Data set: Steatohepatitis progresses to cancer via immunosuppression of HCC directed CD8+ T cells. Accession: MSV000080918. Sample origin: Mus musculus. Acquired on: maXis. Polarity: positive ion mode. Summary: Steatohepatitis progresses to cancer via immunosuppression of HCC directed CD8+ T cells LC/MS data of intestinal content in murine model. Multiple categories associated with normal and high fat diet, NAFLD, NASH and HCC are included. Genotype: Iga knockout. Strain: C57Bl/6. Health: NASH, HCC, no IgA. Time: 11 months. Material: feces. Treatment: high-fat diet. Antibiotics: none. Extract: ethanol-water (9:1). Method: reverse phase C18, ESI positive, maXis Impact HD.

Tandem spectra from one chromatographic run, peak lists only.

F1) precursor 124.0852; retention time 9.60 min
124.086 , 100; 84.061 , 6; 80.044 , 4; 78.034 , 4

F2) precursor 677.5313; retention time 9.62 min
675.483 , 8; 675.406 , 4; 675.373 , 3; 674.464 , 4; 515.897 , 7;
515.394 , 17; 353.266 , 58; 350.759 , 18; 350.257 , 16; 348.263 , 19;
347.254 , 100; 331.216 , 4; 313.198 , 4; 223.049 , 4

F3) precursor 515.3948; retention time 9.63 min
515.390 , 38; 513.348 , 25; 512.318 , 5; 462.267 , 6; 387.247 , 5;
351.763 , 5; 350.760 , 38; 350.260 , 100; 331.215 , 12; 313.206 , 12;
240.143 , 4; 231.144 , 19; 142.025 , 24; 130.999 , 8

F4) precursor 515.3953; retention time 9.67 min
515.393 , 36; 513.352 , 45; 387.245 , 12; 359.259 , 5; 351.261 , 14;
350.760 , 49; 350.258 , 100; 331.218 , 13; 313.204 , 10; 231.143 , 22;
223.045 , 7; 142.023 , 14; 130.998 , 9; 112.026 , 7

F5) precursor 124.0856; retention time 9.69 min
124.084 , 100; 84.954 , 5; 81.067 , 6

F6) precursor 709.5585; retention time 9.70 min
542.413 , 2; 541.912 , 3; 541.413 , 3; 528.910 , 3; 528.406 , 4;
381.288 , 3; 380.284 , 16; 379.282 , 79; 363.768 , 3; 363.268 , 8;
355.270 , 2; 354.269 , 17; 353.265 , 100; 231.144 , 2

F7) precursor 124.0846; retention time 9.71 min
124.085 , 100; 115.961 , 3; 90.943 , 4

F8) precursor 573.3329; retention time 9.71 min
573.334 , 100; 571.404 , 6; 571.371 , 4; 555.443 , 5; 529.329 , 3;
411.353 , 3; 411.301 , 2; 389.335 , 3; 363.262 , 3; 339.182 , 2;
301.082 , 5; 300.073 , 3; 277.224 , 5; 263.046 , 2

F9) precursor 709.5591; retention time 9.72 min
542.438 , 1; 541.916 , 2; 541.412 , 2; 528.910 , 2; 528.411 , 2;
381.286 , 3; 380.284 , 24; 379.282 , 85; 376.274 , 2; 363.767 , 2;
363.265 , 5; 355.270 , 4; 354.270 , 19; 353.266 , 100

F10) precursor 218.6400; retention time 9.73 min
217.108 , 29; 216.138 , 15; 207.133 , 100; 198.804 , 14; 168.008 , 10;
167.022 , 82; 149.012 , 41; 135.122 , 11; 130.998 , 42; 111.113 , 19;
98.103 , 9; 95.082 , 9; 81.068 , 11; 79.049 , 11

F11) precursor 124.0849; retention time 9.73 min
124.085 , 100; 102.931 , 6

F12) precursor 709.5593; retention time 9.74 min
707.481 , 4; 707.420 , 4; 706.503 , 3; 541.914 , 4; 541.420 , 3;
380.283 , 26; 379.282 , 99; 379.186 , 3; 355.273 , 6; 354.269 , 24;
353.267 , 100; 314.205 , 2; 313.272 , 5; 112.030 , 3
